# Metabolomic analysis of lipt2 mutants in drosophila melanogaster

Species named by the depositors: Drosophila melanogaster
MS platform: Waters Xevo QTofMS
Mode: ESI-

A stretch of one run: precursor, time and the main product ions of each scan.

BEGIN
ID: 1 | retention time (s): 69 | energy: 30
m/z, norm. int. %
59.0143, 9
71.0132, 11
75.0088, 74
78.9580, 24
85.0282, 9
87.0097, 21
96.9710, 50
99.0098, 37
103.0056, 4
111.0080, 6
112.9881, 26
129.0187, 44
142.9921, 5
159.0229, 6
173.0099, 5
177.0415, 6
195.0508, 100
196.0526, 8
259.0232, 14
END

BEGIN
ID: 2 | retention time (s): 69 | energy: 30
m/z, norm. int. %
59.0139, 9
71.0151, 15
75.0088, 69
78.9598, 22
85.0274, 6
87.0077, 20
96.9706, 52
99.0084, 50
100.0125, 5
111.0086, 7
112.9879, 49
113.9937, 5
129.0195, 55
143.0038, 7
173.0077, 6
192.0509, 4
195.0522, 100
196.0502, 10
259.0187, 20
END

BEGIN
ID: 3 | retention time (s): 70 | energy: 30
m/z, norm. int. %
59.0154, 12
71.0137, 16
73.0304, 4
75.0082, 69
78.9587, 22
83.0119, 6
85.0324, 12
87.0105, 15
89.0236, 5
96.9686, 45
99.0088, 52
100.0096, 5
101.0257, 7
103.0031, 5
111.0130, 9
112.9896, 58
129.0197, 49
138.9800, 6
142.9970, 10
173.0104, 5
195.0511, 100
196.0480, 7
259.0142, 13
END

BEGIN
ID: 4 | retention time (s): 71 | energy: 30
m/z, norm. int. %
59.0122, 12
71.0126, 18
75.0078, 66
78.9615, 31
83.0156, 4
85.0262, 8
87.0120, 24
96.9679, 55
99.0096, 74
100.0121, 5
103.0078, 8
111.0073, 10
112.9868, 60
115.0035, 7
129.0203, 37
143.0006, 14
173.0088, 6
193.0291, 5
195.0519, 100
196.0539, 8
198.9992, 4
227.0058, 4
259.0233, 13
391.1135, 4
END

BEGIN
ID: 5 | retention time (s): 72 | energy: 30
m/z, norm. int. %
59.0151, 9
71.0122, 21
75.0088, 61
78.9594, 38
83.0107, 8
85.0310, 10
87.0082, 22
96.9680, 50
99.0092, 75
101.0305, 5
111.0080, 22
112.9891, 100
113.9879, 6
124.9874, 4
129.0204, 37
138.9828, 6
143.0000, 22
166.0140, 4
168.9954, 4
173.0043, 10
177.0448, 4
195.0488, 85
196.0538, 10
259.0234, 21
END

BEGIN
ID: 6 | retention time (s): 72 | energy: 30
m/z, norm. int. %
59.0168, 14
70.9482, 5
71.0147, 21
75.0081, 46
78.9614, 38
83.0120, 12
85.0249, 10
87.0104, 14
89.0262, 5
96.9709, 59
98.9732, 4
99.0098, 92
103.0045, 10
111.0087, 19
112.9881, 100
115.0024, 13
129.0169, 38
135.0328, 8
138.9835, 6
142.9951, 12
166.0104, 5
173.0107, 9
193.0381, 7
195.0519, 60
199.0041, 5
259.0303, 20
267.0732, 6
445.0676, 8
END

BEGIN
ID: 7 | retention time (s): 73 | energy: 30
m/z, norm. int. %
59.0124, 18
70.9444, 5
71.0134, 18
75.0071, 33
78.9572, 37
83.0086, 5
85.0318, 6
87.0088, 14
89.0236, 5
92.9302, 5
96.9699, 90
99.0087, 100
103.0038, 12
111.0059, 25
112.9878, 96
115.0032, 6
129.0178, 25
135.0273, 6
138.9845, 5
143.0007, 20
166.0147, 14
173.0074, 8
192.0555, 8
195.0485, 37
201.9693, 5
259.0163, 22
267.0738, 7
428.0275, 5
445.0428, 14
473.0810, 6
END

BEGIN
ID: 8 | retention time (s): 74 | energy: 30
m/z, norm. int. %
59.0157, 6
70.9482, 4
71.0119, 16
73.0287, 6
75.0105, 21
78.9593, 34
87.0049, 15
96.9695, 92
99.0084, 88
103.0076, 10
111.0094, 14
112.9888, 100
113.9958, 5
115.0029, 10
129.0168, 13
135.0332, 22
138.9832, 11
142.9988, 29
166.0111, 11
167.0248, 4
173.0081, 7
191.0198, 7
192.0504, 5
193.0364, 6
195.0491, 16
201.9648, 9
259.0273, 16
267.0728, 10
286.0510, 4
445.0444, 20
446.0445, 5
END

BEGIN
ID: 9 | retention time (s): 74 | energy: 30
m/z, norm. int. %
59.0140, 16
71.0144, 17
72.9484, 4
75.0132, 10
78.9588, 38
83.0117, 10
87.0078, 13
96.9693, 81
99.0064, 67
101.0270, 10
103.0035, 15
111.0112, 11
112.9889, 100
113.9903, 6
129.0204, 13
135.0339, 15
138.9784, 5
143.0040, 13
147.0339, 5
158.9222, 4
166.0173, 20
192.0517, 9
193.0427, 6
195.0492, 15
198.9978, 5
259.0223, 27
267.0684, 7
272.9494, 4
418.1313, 5
445.0468, 18
446.0413, 5
END

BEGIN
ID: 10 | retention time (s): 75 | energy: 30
m/z, norm. int. %
59.0151, 5
71.0136, 20
75.0074, 14
78.9592, 58
80.9256, 5
80.9684, 5
87.0082, 11
89.0246, 5
96.9691, 94
99.0088, 68
101.0319, 5
103.0005, 18
111.0091, 17
112.9880, 100
114.9999, 5
124.0062, 6
129.0187, 5
135.0331, 42
138.9734, 5
142.9923, 10
166.0146, 24
168.9994, 5
173.0032, 8
192.0481, 10
193.0259, 9
195.0503, 11
198.9932, 5
217.0055, 5
259.0252, 27
267.0714, 18
302.0403, 5
383.9660, 6
445.0550, 19
446.0617, 5
END

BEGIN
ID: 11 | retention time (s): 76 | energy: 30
m/z, norm. int. %
59.0142, 13
71.0077, 7
75.0116, 12
78.9194, 26
78.9589, 69
80.9174, 26
87.0092, 11
96.9692, 100
99.0086, 47
103.0022, 25
108.0181, 5
111.0149, 7
112.9879, 44
119.0335, 5
124.0009, 7
129.0190, 11
135.0285, 54
136.0314, 7
138.9875, 9
142.9927, 7
147.0306, 13
152.9854, 5
166.0151, 11
171.0098, 13
173.0105, 7
182.0106, 9
192.0535, 18
193.0326, 7
195.0518, 17
199.0125, 9
259.0237, 20
267.0709, 17
289.0354, 9
384.0030, 5
421.0717, 11
445.0666, 22
END

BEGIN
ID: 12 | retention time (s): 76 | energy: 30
m/z, norm. int. %
59.0173, 7
71.0148, 4
75.0074, 5
78.9203, 50
78.9603, 100
80.9183, 56
80.9678, 7
87.0072, 4
96.9707, 73
99.0077, 22
103.0020, 11
111.0119, 5
112.9876, 10
124.0076, 12
129.0182, 6
135.0290, 24
138.9785, 10
143.0056, 4
147.0304, 6
166.0112, 8
171.0057, 22
172.0110, 4
192.0517, 17
193.0390, 10
195.0523, 8
259.0219, 16
289.0269, 5
302.0558, 5
445.0372, 8
519.0476, 4
END

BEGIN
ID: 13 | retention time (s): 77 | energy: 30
m/z, norm. int. %
59.0129, 10
71.0137, 4
78.9193, 41
78.9592, 100
80.9183, 44
96.9712, 49
103.0039, 18
124.0071, 4
135.0306, 9
166.0247, 5
171.0041, 27
192.0490, 9
193.0332, 5
259.0210, 10
445.0504, 6
END

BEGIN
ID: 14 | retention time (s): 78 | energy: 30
m/z, norm. int. %
59.0167, 12
71.0126, 5
75.0078, 4
78.9199, 36
78.9585, 100
80.9193, 40
96.9699, 37
99.0084, 6
103.0022, 37
147.0306, 5
160.8457, 5
166.0168, 4
171.0050, 37
192.0543, 9
193.0373, 16
195.0605, 7
259.0243, 6
445.0394, 6
END

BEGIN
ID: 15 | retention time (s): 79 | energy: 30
m/z, norm. int. %
59.0151, 8
71.0156, 6
78.9222, 20
78.9596, 100
80.9189, 23
96.9714, 24
99.0053, 8
103.0029, 39
160.8389, 4
166.0124, 5
171.0076, 36
192.0517, 12
193.0337, 20
195.0462, 5
259.0222, 8
END

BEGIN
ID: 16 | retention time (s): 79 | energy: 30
m/z, norm. int. %
59.0127, 11
71.0155, 6
75.0129, 6
78.9198, 13
78.9592, 100
80.9154, 15
89.0265, 10
96.9682, 41
103.0027, 59
104.0059, 5
112.9950, 6
150.0377, 5
166.0168, 5
171.0111, 36
192.0552, 12
193.0338, 27
195.0554, 7
236.9390, 4
259.0189, 14
445.0480, 4
END

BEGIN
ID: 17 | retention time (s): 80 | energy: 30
m/z, norm. int. %
59.0140, 18
71.0135, 8
78.9597, 100
96.9693, 31
103.0027, 43
118.9146, 6
129.0169, 5
150.0493, 6
166.0291, 8
171.0040, 29
192.0541, 12
193.0350, 15
259.0253, 5
END

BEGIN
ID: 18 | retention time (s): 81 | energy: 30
m/z, norm. int. %
59.0181, 17
75.0174, 5
78.9594, 100
96.9698, 32
99.0167, 5
103.0049, 18
147.0347, 6
150.0355, 10
171.0042, 31
173.0183, 7
192.0491, 13
193.0339, 15
194.9434, 6
259.0273, 6
282.1048, 6
END

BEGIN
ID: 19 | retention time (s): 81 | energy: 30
m/z, norm. int. %
59.0160, 11
78.9594, 100
93.0411, 5
96.9689, 43
103.0028, 10
118.9263, 5
138.9839, 5
150.0500, 8
152.9898, 5
171.0073, 19
192.0424, 5
193.0317, 13
194.9436, 6
195.0668, 8
217.0030, 5
259.0209, 5
END

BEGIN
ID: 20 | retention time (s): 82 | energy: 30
m/z, norm. int. %
59.0079, 7
71.0126, 5
78.9593, 100
96.9712, 37
101.0284, 5
103.0022, 14
140.0285, 5
150.0475, 8
152.9929, 7
156.9825, 10
170.9975, 10
192.0554, 7
193.0341, 5
195.0527, 5
202.9917, 5
216.9927, 6
259.0332, 7
282.0822, 5
END

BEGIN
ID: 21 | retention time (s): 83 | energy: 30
m/z, norm. int. %
59.0176, 28
71.0136, 6
73.0328, 4
78.9590, 100
79.5743, 4
96.9688, 60
101.0220, 4
103.0107, 7
112.9861, 4
118.9350, 7
119.0360, 4
136.8743, 4
137.0268, 4
141.0173, 9
147.0300, 9
150.0435, 15
153.0039, 4
156.9738, 9
166.0213, 4
171.0015, 15
174.9772, 4
179.2847, 4
192.0554, 4
193.0448, 4
195.0475, 9
202.9872, 4
217.0039, 11
223.0186, 4
237.2125, 4
259.0179, 4
269.0045, 4
916.9514, 4
END

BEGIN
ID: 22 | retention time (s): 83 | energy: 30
m/z, norm. int. %
59.0151, 19
78.9585, 100
89.0220, 21
96.9684, 54
97.9524, 5
102.9559, 5
103.0015, 11
118.9246, 5
138.9760, 8
150.0582, 5
152.9843, 5
156.9779, 5
158.9940, 5
166.0010, 5
168.8267, 5
170.8504, 5
171.0047, 27
173.0205, 5
175.0024, 5
192.0510, 5
193.0367, 5
194.9482, 5
195.0378, 8
202.9785, 5
236.0860, 5
241.0058, 5
282.0729, 8
305.0162, 5
784.7184, 5
END

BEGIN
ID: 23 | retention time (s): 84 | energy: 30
m/z, norm. int. %
59.0125, 53
78.9595, 100
81.4000, 7
92.9299, 7
96.9683, 33
99.0050, 17
102.9656, 7
110.2802, 7
114.9727, 7
118.9167, 10
132.9828, 7
134.7947, 7
153.0152, 7
157.0134, 6
164.9279, 7
171.0040, 7
182.9578, 7
185.4141, 7
190.0349, 7
192.0576, 10
195.0551, 23
199.9861, 7
216.9959, 7
241.0210, 7
300.0537, 7
328.8549, 7
340.2427, 7
586.8079, 7
END

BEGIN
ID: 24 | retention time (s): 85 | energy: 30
m/z, norm. int. %
59.0146, 53
78.9577, 100
87.0132, 11
89.0232, 75
96.9695, 74
102.9365, 16
118.9147, 11
127.0022, 21
132.5955, 5
135.5097, 5
136.7894, 5
137.7551, 5
141.6742, 5
142.9600, 11
144.0461, 16
144.4801, 5
149.6542, 5
150.2288, 5
152.7961, 5
155.2430, 5
155.6384, 5
159.0021, 11
167.7201, 5
170.8344, 11
173.0123, 16
173.4582, 5
174.6881, 5
186.6512, 5
192.9438, 11
195.0452, 11
201.0459, 16
202.9155, 11
217.0091, 26
223.9998, 11
238.9242, 5
636.0256, 11
END

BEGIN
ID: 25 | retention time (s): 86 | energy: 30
m/z, norm. int. %
59.0162, 47
75.0102, 6
78.9591, 100
89.0238, 36
94.9295, 6
96.9681, 42
99.0175, 9
115.0038, 6
118.9153, 12
119.0251, 6
138.9802, 9
146.0544, 6
146.9745, 6
156.9846, 24
173.0033, 6
180.9352, 12
195.0483, 12
202.9963, 6
217.0051, 12
241.0013, 10
242.0312, 6
286.0659, 6
300.0705, 6
362.7390, 6
458.8521, 6
591.8644, 6
END

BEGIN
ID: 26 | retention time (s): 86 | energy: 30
m/z, norm. int. %
59.0143, 58
75.0045, 12
78.9566, 100
89.0226, 31
89.0535, 8
96.9713, 69
112.9895, 8
118.9183, 8
119.0322, 8
150.9794, 8
159.0017, 8
174.9940, 8
195.0366, 8
201.0411, 8
202.9689, 8
217.0011, 19
240.9937, 16
275.0638, 8
315.0392, 8
323.0473, 8
584.7991, 8
END

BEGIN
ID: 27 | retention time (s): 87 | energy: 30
m/z, norm. int. %
59.0156, 41
78.9601, 100
89.0237, 6
96.9699, 49
102.9269, 6
156.9836, 9
157.0211, 6
172.9995, 6
179.0638, 9
188.9838, 6
195.0561, 9
201.0229, 6
208.9832, 6
216.9959, 6
231.3608, 6
241.0050, 13
249.0395, 6
319.0544, 6
556.1793, 6
667.3439, 6
893.1572, 6
END

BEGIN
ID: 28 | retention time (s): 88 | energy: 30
m/z, norm. int. %
59.0140, 19
78.9593, 100
83.0096, 6
89.0279, 16
96.9702, 72
112.9831, 9
118.9147, 6
144.0422, 6
173.0135, 12
175.0079, 12
190.0302, 6
217.0050, 9
218.9004, 6
554.1518, 9
END

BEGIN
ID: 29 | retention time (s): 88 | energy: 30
m/z, norm. int. %
59.0144, 58
78.9589, 100
89.0207, 32
96.9685, 72
101.1466, 5
104.4310, 5
112.9797, 11
118.9162, 16
120.3015, 5
123.4721, 5
127.5775, 5
128.6755, 5
132.4423, 5
145.6254, 5
147.0345, 16
156.9767, 21
163.2347, 5
164.7532, 5
165.6412, 5
168.5999, 5
172.8286, 11
173.3419, 5
174.9940, 16
179.0558, 21
188.9794, 11
192.9570, 11
194.9303, 11
195.0651, 16
201.0458, 11
202.9785, 11
217.0181, 21
259.0229, 11
300.0587, 16
412.9723, 11
428.9350, 11
554.1492, 16
END

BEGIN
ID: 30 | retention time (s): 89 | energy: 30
m/z, norm. int. %
59.0129, 55
60.0228, 8
73.0301, 8
75.0127, 12
78.9575, 100
96.9721, 65
118.9140, 15
126.9981, 12
146.9911, 8
154.0532, 8
156.9718, 12
160.9747, 12
162.9514, 8
168.9252, 8
171.0001, 8
173.0330, 8
179.0528, 19
217.0003, 35
241.0131, 12
245.9326, 8
293.3763, 8
386.9494, 8
554.1466, 12
END

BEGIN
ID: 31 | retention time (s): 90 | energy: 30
m/z, norm. int. %
59.0158, 60
75.0051, 13
78.9585, 100
96.9706, 27
99.0061, 7
112.9910, 17
118.9204, 13
131.0195, 7
156.9845, 23
161.8972, 7
173.0020, 10
174.9934, 15
176.8862, 7
202.9963, 7
217.0006, 13
439.1858, 7
468.8882, 7
554.1420, 10
END

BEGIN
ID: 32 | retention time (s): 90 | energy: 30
m/z, norm. int. %
59.0112, 58
61.9888, 11
78.9584, 100
89.0255, 16
96.9703, 21
103.0138, 11
105.0245, 11
118.9200, 32
129.9841, 11
143.0246, 11
143.3696, 5
144.4801, 5
144.9953, 11
145.2585, 5
146.9638, 11
148.5473, 5
151.3187, 5
156.9761, 32
158.9977, 11
159.3778, 5
160.4602, 5
160.9867, 11
168.8346, 11
174.9982, 11
179.0514, 22
179.4374, 5
182.9663, 11
188.6829, 5
192.4641, 5
195.0406, 11
202.9872, 11
216.9980, 16
352.9299, 11
483.6932, 11
554.1600, 11
656.6912, 11
END

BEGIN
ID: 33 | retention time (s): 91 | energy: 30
m/z, norm. int. %
59.0214, 21
60.0160, 8
75.0072, 8
78.9607, 100
80.0957, 8
81.6436, 8
89.0269, 8
96.9723, 41
100.0497, 8
111.0834, 8
118.9183, 17
119.0322, 8
122.5158, 4
126.4914, 4
126.7910, 4
131.6118, 4
133.2900, 4
134.6034, 4
141.0114, 12
145.4573, 4
147.0288, 8
147.1981, 4
156.0777, 8
160.9747, 8
161.9212, 8
173.0076, 8
174.0989, 21
179.0533, 12
195.0452, 8
202.9940, 12
216.9985, 25
241.0159, 8
259.0141, 17
300.0505, 12
374.9885, 8
413.0189, 8
END

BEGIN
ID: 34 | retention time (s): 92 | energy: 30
m/z, norm. int. %
59.0154, 63
75.0101, 32
78.9566, 100
94.9329, 11
96.9670, 47
102.9298, 11
103.0105, 11
111.0907, 31
118.9147, 32
119.9436, 11
146.9610, 21
151.4902, 5
152.3340, 5
154.6354, 5
156.0730, 42
156.9887, 21
157.5423, 5
161.4252, 5
165.7146, 5
169.3006, 5
172.8328, 16
173.0074, 16
174.1024, 42
174.9905, 21
175.3425, 5
178.5303, 5
179.0554, 11
181.2937, 5
190.0267, 11
212.3744, 5
217.0071, 16
232.0604, 11
242.0902, 11
256.1028, 11
259.0376, 11
297.0529, 11
END

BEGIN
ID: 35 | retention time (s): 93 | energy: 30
m/z, norm. int. %
59.0148, 39
75.0145, 72
78.9575, 84
92.9297, 11
96.9685, 63
111.0847, 74
118.9144, 26
119.0423, 11
124.1988, 5
124.3472, 5
124.4745, 5
127.2555, 5
129.4317, 5
137.4576, 5
141.0034, 11
142.4678, 5
147.0402, 16
149.6154, 5
155.0713, 16
156.0757, 84
159.0058, 11
163.9930, 11
164.0742, 11
171.0040, 11
172.9910, 11
173.0248, 26
174.1037, 100
190.9867, 16
217.0071, 32
232.0611, 11
259.0838, 11
275.0268, 11
317.2780, 11
370.1787, 11
423.1494, 11
447.1233, 11
END

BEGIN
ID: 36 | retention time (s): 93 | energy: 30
m/z, norm. int. %
59.0107, 33
72.0123, 6
75.0163, 28
78.9619, 36
91.0569, 6
96.9672, 39
98.0777, 6
102.9272, 6
103.0499, 12
111.0849, 82
118.9177, 30
137.9181, 6
147.0381, 21
155.0685, 15
156.0710, 88
156.9780, 9
164.0708, 15
173.0954, 12
174.1004, 100
174.9905, 6
178.9919, 6
190.0438, 6
195.0474, 9
198.9786, 6
216.9912, 18
234.0595, 6
259.0281, 12
260.0136, 6
271.9908, 12
371.2058, 6
427.3130, 6
608.0701, 6
END

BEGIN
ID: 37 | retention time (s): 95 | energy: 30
m/z, norm. int. %
59.0153, 17
60.0153, 4
75.0133, 26
78.9575, 34
86.0636, 4
96.9700, 40
98.1045, 6
103.0556, 4
104.0611, 9
111.0828, 59
118.9190, 23
125.0622, 4
140.0005, 4
147.0416, 34
155.0635, 6
156.0766, 100
156.9776, 4
164.0595, 15
168.9860, 9
173.0982, 9
174.0943, 81
174.9835, 6
190.0435, 4
195.0584, 4
255.7170, 4
259.0179, 6
271.9779, 6
330.9279, 4
370.1669, 4
371.1834, 6
404.1120, 4
587.1219, 4
END

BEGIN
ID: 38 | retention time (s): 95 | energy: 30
m/z, norm. int. %
59.0132, 25
75.0129, 40
78.9608, 33
88.0392, 6
91.0594, 4
96.9682, 42
98.0726, 8
99.0156, 6
103.0682, 4
110.0883, 6
111.0811, 71
111.9403, 4
118.0275, 4
118.9211, 8
119.0251, 4
147.0476, 4
155.0771, 12
156.0736, 100
156.9858, 8
164.0702, 12
168.5006, 4
170.8214, 4
173.0868, 4
174.1012, 92
174.9955, 6
176.1236, 4
176.8928, 8
182.0410, 4
190.0392, 4
193.0665, 4
195.0357, 4
197.9731, 4
202.9829, 4
217.0234, 4
361.1543, 6
371.1816, 12
END

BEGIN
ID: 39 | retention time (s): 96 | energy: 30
m/z, norm. int. %
59.0142, 22
71.0084, 6
75.0152, 23
78.9607, 39
80.9796, 4
96.9664, 43
101.0889, 4
103.0541, 6
110.0765, 8
111.0834, 62
118.9168, 10
127.0801, 4
147.0477, 12
155.0668, 6
156.0822, 64
164.0703, 8
165.9757, 4
173.0096, 6
173.0982, 8
174.0963, 100
174.8303, 4
176.9786, 4
194.9300, 4
210.0588, 6
217.0085, 10
232.0720, 6
239.0760, 4
294.0377, 4
310.0184, 6
318.0804, 4
332.0927, 6
361.1606, 4
371.1994, 4
392.0096, 4
492.0236, 4
542.3852, 4
END

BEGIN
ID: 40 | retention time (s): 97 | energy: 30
m/z, norm. int. %
59.0135, 53
72.0177, 9
75.0142, 32
78.9572, 77
80.9746, 9
89.0200, 9
92.9234, 9
96.9670, 77
98.0776, 9
99.0091, 9
102.0501, 9
103.0541, 14
110.0738, 14
111.0172, 9
111.0805, 95
113.0331, 9
118.9175, 32
119.0320, 9
124.0083, 9
147.0363, 9
155.0813, 9
156.0709, 91
156.9895, 14
158.6541, 9
167.0354, 9
173.0203, 9
174.1012, 100
176.5572, 9
177.0375, 9
179.0553, 9
217.0031, 14
232.0548, 9
259.0271, 18
318.0804, 9
357.0277, 9
371.2055, 9
END
